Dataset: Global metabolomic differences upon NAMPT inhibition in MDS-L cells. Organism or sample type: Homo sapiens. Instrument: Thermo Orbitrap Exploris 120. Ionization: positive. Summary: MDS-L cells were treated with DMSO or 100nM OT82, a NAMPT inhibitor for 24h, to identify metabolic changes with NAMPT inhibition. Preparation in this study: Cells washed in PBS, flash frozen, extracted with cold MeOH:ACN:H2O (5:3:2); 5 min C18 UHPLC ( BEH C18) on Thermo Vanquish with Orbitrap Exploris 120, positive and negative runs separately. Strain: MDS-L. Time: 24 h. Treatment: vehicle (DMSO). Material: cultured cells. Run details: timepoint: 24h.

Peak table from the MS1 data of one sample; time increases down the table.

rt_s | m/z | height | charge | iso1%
239 | 285.400 | 1.2e5 | - | -
239 | 135.970 | 9.8e4 | - | -
239 | 235.960 | 9.8e4 | - | -
239 | 143.981 | 8.9e4 | - | -
240 | 183.021 | 3.0e5 | - | -
240 | 203.081 | 2.2e5 | - | -
240 | 113.029 | 2.0e5 | - | -
240 | 199.975 | 1.7e5 | - | -
240 | 117.028 | 1.6e5 | - | -
240 | 193.930 | 3.0e5 | - | -
240 | 181.996 | 2.4e5 | - | -
240 | 96.961 | 2.3e5 | - | -
240 | 249.939 | 1.8e5 | - | -
240 | 169.006 | 1.6e5 | - | -
240 | 119.523 | 1.4e5 | - | -
240 | 857.570 | 1.7e5 | - | -
240 | 123.964 | 1.4e5 | - | -
240 | 83.536 | 1.2e5 | - | -
240 | 193.504 | 1.2e5 | - | -
240 | 432.026 | 1.2e5 | - | -
240 | 108.015 | 1.1e5 | - | -
240 | 150.988 | 1.0e5 | - | -
240 | 145.035 | 3.4e5 | - | -
240 | 122.964 | 1.6e5 | - | -
240 | 110.008 | 1.2e5 | - | -
240 | 140.981 | 1.1e5 | - | -
240 | 202.509 | 8.7e4 | - | -
241 | 125.536 | 2.9e5 | - | -
241 | 99.516 | 2.0e5 | - | -
241 | 69.495 | 1.6e5 | - | -
241 | 69.994 | 1.4e5 | - | -
241 | 78.500 | 1.2e5 | - | -
241 | 98.016 | 2.9e5 | - | -
241 | 213.946 | 2.5e5 | - | -
241 | 77.001 | 2.4e5 | - | -
241 | 318.887 | 2.2e5 | - | -
241 | 129.536 | 1.8e5 | - | -
241 | 249.593 | 1.6e5 | - | -
241 | 132.035 | 1.6e5 | - | -
241 | 286.892 | 1.2e5 | - | -
241 | 289.889 | 1.1e5 | - | -
241 | 124.978 | 1.1e5 | - | -
241 | 260.894 | 8.2e4 | - | -
241 | 191.001 | 2.4e5 | - | -
241 | 163.984 | 2.1e5 | - | -
241 | 155.987 | 2.1e5 | - | -
241 | 714.810 | 1.7e5 | - | -
241 | 420.788 | 1.2e5 | - | -
241 | 96.011 | 1.2e5 | - | -
241 | 120.025 | 1.1e5 | - | -
241 | 132.975 | 1.5e5 | - | -
241 | 126.987 | 1.4e5 | - | -
241 | 114.961 | 1.1e5 | - | -
241 | 233.470 | 9.7e4 | - | -
241 | 170.961 | 7.9e4 | - | -
241 | 145.990 | 7.3e4 | - | -
242 | 181.996 | 2.8e5 | - | -
242 | 110.009 | 1.7e5 | - | -
242 | 197.001 | 1.4e5 | - | -
242 | 211.941 | 1.3e5 | - | -
242 | 89.003 | 1.2e5 | - | -
242 | 709.935 | 1.0e5 | - | -
242 | 108.962 | 8.0e4 | - | -
242 | 113.029 | 2.0e5 | - | -
242 | 193.989 | 1.3e5 | - | -
242 | 313.929 | 1.2e5 | - | -
242 | 246.863 | 1.1e5 | - | -
242 | 167.986 | 9.3e4 | - | -
242 | 98.016 | 3.7e5 | - | -
242 | 141.995 | 2.9e5 | - | -
242 | 131.035 | 1.7e5 | - | -
242 | 247.468 | 1.7e5 | - | -
242 | 300.921 | 1.5e5 | - | -
242 | 272.914 | 1.1e5 | - | -
242 | 158.993 | 1.0e5 | - | -
242 | 277.860 | 7.7e4 | - | -
242 | 115.979 | 7.6e4 | - | -
243 | 111.530 | 1.8e5 | - | -
243 | 138.980 | 1.6e5 | - | -
243 | 177.981 | 1.1e5 | - | -
243 | 157.974 | 3.2e5 | - | -
243 | 121.966 | 2.2e5 | - | -
243 | 247.943 | 1.8e5 | - | -
243 | 113.528 | 1.5e5 | - | -
243 | 290.913 | 8.3e4 | - | -
243 | 369.352 | 8.3e4 | - | -
243 | 270.106 | 7.5e4 | - | -
243 | 105.517 | 6.4e4 | - | -
243 | 359.819 | 1.8e5 | - | -
243 | 249.957 | 1.3e5 | - | -
243 | 119.536 | 1.0e5 | - | -
243 | 130.979 | 9.6e4 | - | -
243 | 214.004 | 9.3e4 | - | -
243 | 142.962 | 4.3e5 | - | -
243 | 188.000 | 1.8e5 | - | -
243 | 224.465 | 1.2e5 | - | -
243 | 252.401 | 9.8e4 | - | -
243 | 169.002 | 9.4e4 | - | -
244 | 127.979 | 1.8e5 | - | -
244 | 456.168 | 1.6e5 | - | -
